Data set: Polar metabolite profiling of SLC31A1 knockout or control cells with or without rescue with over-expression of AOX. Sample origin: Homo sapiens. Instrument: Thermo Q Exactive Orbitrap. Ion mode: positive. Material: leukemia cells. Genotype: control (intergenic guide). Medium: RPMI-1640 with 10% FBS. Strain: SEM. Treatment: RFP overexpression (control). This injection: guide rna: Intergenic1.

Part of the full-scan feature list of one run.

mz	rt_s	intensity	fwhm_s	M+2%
798.627	102	5.7e5	45	-
675.536	102	4.9e5	13	-
78.174	102	4.3e5	21	-
229.199	104	4.1e5	52	-
309.226	105	4.8e5	13	-
335.105	107	1.9e6	43	-
524.371	107	1.7e6	13	4
176.071	107	8.3e5	43	-
178.123	107	7.7e5	68	-
522.355	107	6.4e5	13	-
251.185	108	6.6e5	37	-
496.339	110	8.8e5	13	-
87.623	110	4.0e5	12	-
87.623	122	4.0e5	27	-
816.638	123	3.7e5	54	-
459.067	126	1.3e6	24	10
228.196	129	2.9e6	51	-
160.043	129	1.5e6	43	-
264.078	129	6.1e5	42	-
774.629	131	8.1e5	55	-
813.677	131	6.1e5	54	-
212.164	131	4.4e5	26	-
226.180	132	2.1e6	40	-
244.190	132	1.3e6	42	-
184.060	134	4.9e5	29	-
192.159	146	1.7e6	32	-
239.149	146	9.9e5	35	-
431.035	150	4.3e5	29	-
195.123	152	1.9e6	36	-
114.091	155	3.9e5	39	-
167.081	158	8.6e5	33	-
138.091	159	5.9e5	33	-
144.982	161	9.3e5	32	30
417.020	162	7.6e5	30	8
151.096	165	6.8e5	33	-
166.097	167	3.4e5	39	12
123.055	170	6.7e5	30	-
304.299	170	4.7e5	38	-
104.071	176	3.5e5	66	-
878.870	188	1.4e6	15	35
271.045	188	3.6e5	22	-
873.915	190	2.1e6	16	33
466.906	190	1.8e6	19	18
450.932	191	4.6e6	18	12
289.091	191	2.6e6	16	2
127.039	191	2.1e6	18	-
482.904	191	3.6e5	28	-
185.092	193	3.6e6	19	-
201.087	193	3.5e5	13	-
477.949	195	1.4e6	51	16
170.081	197	1.4e6	16	-
445.976	198	2.8e7	68	-
410.939	200	5.4e5	68	-
232.154	206	9.9e5	28	-
186.076	210	4.2e5	34	-
447.972	222	3.5e6	67	-
841.941	224	5.0e5	46	30
180.087	225	4.1e6	39	1
74.060	231	5.5e5	16	-
257.077	236	1.4e6	61	-
136.062	240	1.5e6	9	-
89.996	240	4.2e5	28	-
114.066	248	7.6e5	7	-
89.997	248	5.9e5	16	-
289.055	251	4.8e6	19	2
117.085	254	5.2e5	19	-
120.081	265	4.6e5	7	-
148.060	267	4.0e5	111	-
120.065	270	6.5e5	7	-
413.993	271	4.1e5	9	-
83.060	273	9.3e5	12	-
222.097	276	1.1e6	6	-
120.081	282	1.8e6	27	-
176.113	283	7.4e6	25	-
166.086	283	5.3e6	25	-
129.105	283	4.0e6	25	-
89.997	283	6.2e5	52	-
414.004	285	4.6e7	77	8
809.973	285	1.3e7	59	25
378.967	285	6.1e5	79	-
175.110	285	5.8e5	25	-
88.076	285	5.5e5	13	-
202.071	289	6.0e5	24	-
413.993	294	4.7e5	28	-
130.159	294	4.5e5	21	-
220.118	298	2.6e6	82	1
353.115	307	7.6e5	19	5
132.102	311	8.4e6	7	-
139.119	311	5.3e6	7	-
86.096	313	1.9e6	9	-
166.086	316	1.6e6	15	-
132.102	319	1.3e7	21	-
139.119	319	8.3e6	16	-
204.123	329	1.7e6	27	-
158.117	329	3.6e5	48	-
245.065	332	8.2e5	43	-
263.076	334	1.9e6	45	-
119.090	334	6.4e5	9	-
83.060	337	1.1e6	70	-
176.113	341	1.1e6	25	-
118.086	343	1.6e7	22	-
132.102	343	1.4e7	10	1
139.119	343	9.1e6	13	-
86.096	344	3.6e6	16	-
92.110	344	1.5e6	25	-
133.105	344	1.1e6	46	-
156.072	354	4.6e6	7	-
138.049	356	1.9e6	7	-
102.055	360	3.5e6	19	-
188.071	360	1.8e6	22	-
205.097	360	1.4e6	22	-
203.103	362	5.2e5	22	-
150.058	363	4.3e6	13	6
156.072	365	8.8e6	16	-
133.032	365	1.8e6	22	5
138.049	366	2.7e6	19	5
155.069	366	3.8e5	24	-
102.055	368	3.3e6	19	-
158.068	368	3.9e5	24	-
139.119	381	1.3e6	11	-
134.081	395	1.2e6	21	-
158.154	395	6.5e5	23	-
351.009	396	6.6e5	67	8
168.011	398	4.7e5	73	-
158.154	402	8.1e5	15	-
185.092	402	5.5e5	6	-
203.139	404	3.5e5	20	-
120.065	405	3.5e6	23	-
814.928	407	1.8e6	26	24
418.960	407	1.7e6	27	8
434.933	407	3.6e5	27	15
88.112	411	7.4e5	16	-
165.051	411	5.7e5	27	-
836.906	411	3.8e5	14	21
117.074	414	1.1e6	6	-
230.186	414	4.7e5	15	-
118.086	416	3.9e6	27	-
124.100	416	2.6e6	16	-
222.097	416	2.6e6	21	-
257.077	416	5.4e5	12	-
72.081	416	4.4e5	16	-
77.091	417	6.6e5	18	-
122.084	420	1.1e7	7	-
202.071	420	1.5e6	27	-
184.060	422	7.5e5	19	-
156.102	422	4.2e5	16	-
117.074	423	4.8e6	7	-
116.071	425	8.7e7	18	-
70.065	425	2.4e6	18	-
384.152	425	1.1e6	13	-
75.075	425	6.5e5	16	-
121.081	425	4.6e5	16	-
124.087	425	4.5e5	30	-
378.138	426	8.8e6	13	3
117.074	426	5.0e6	19	-
321.128	428	4.8e5	19	-
136.076	428	4.1e5	4	-
247.092	428	4.1e5	19	-
116.076	428	3.8e5	15	-
245.065	429	1.1e7	22	1
83.060	429	1.1e6	79	-
555.110	429	4.6e5	18	-
263.076	431	3.6e7	24	2
115.039	431	9.7e5	13	-
116.067	431	6.0e5	4	-
308.133	431	4.2e5	25	-
241.154	431	3.4e5	18	-
285.057	432	2.0e6	28	2
130.067	432	6.4e5	6	-
227.055	432	6.3e5	24	-
319.062	432	4.5e5	36	-
234.097	432	3.9e5	95	-
197.044	434	4.8e5	24	-
347.096	434	3.7e5	77	-
165.054	435	2.5e6	17	-
444.148	435	1.2e6	15	4
119.049	435	3.5e5	15	-
182.081	437	9.4e6	15	1
136.076	437	2.9e6	15	-
174.085	437	2.6e6	17	-
145.100	437	2.5e6	17	-
454.176	437	1.3e6	14	-
130.068	437	1.0e6	14	-
123.044	437	7.4e5	17	-
127.076	437	6.2e5	17	-
124.087	437	3.4e5	12	-
192.108	438	1.2e7	17	-
191.105	438	7.9e5	15	-
262.092	438	4.8e5	35	-
156.074	438	4.5e5	14	-
147.044	438	3.7e5	15	-
170.092	441	1.2e6	43	-
225.072	441	5.8e5	68	-
122.081	444	6.0e5	15	-
206.102	446	4.8e5	18	-
230.027	450	9.4e5	39	-
280.102	452	5.1e5	71	-
162.112	455	5.7e6	17	1
146.118	458	1.8e6	11	-
252.108	468	7.9e5	57	-
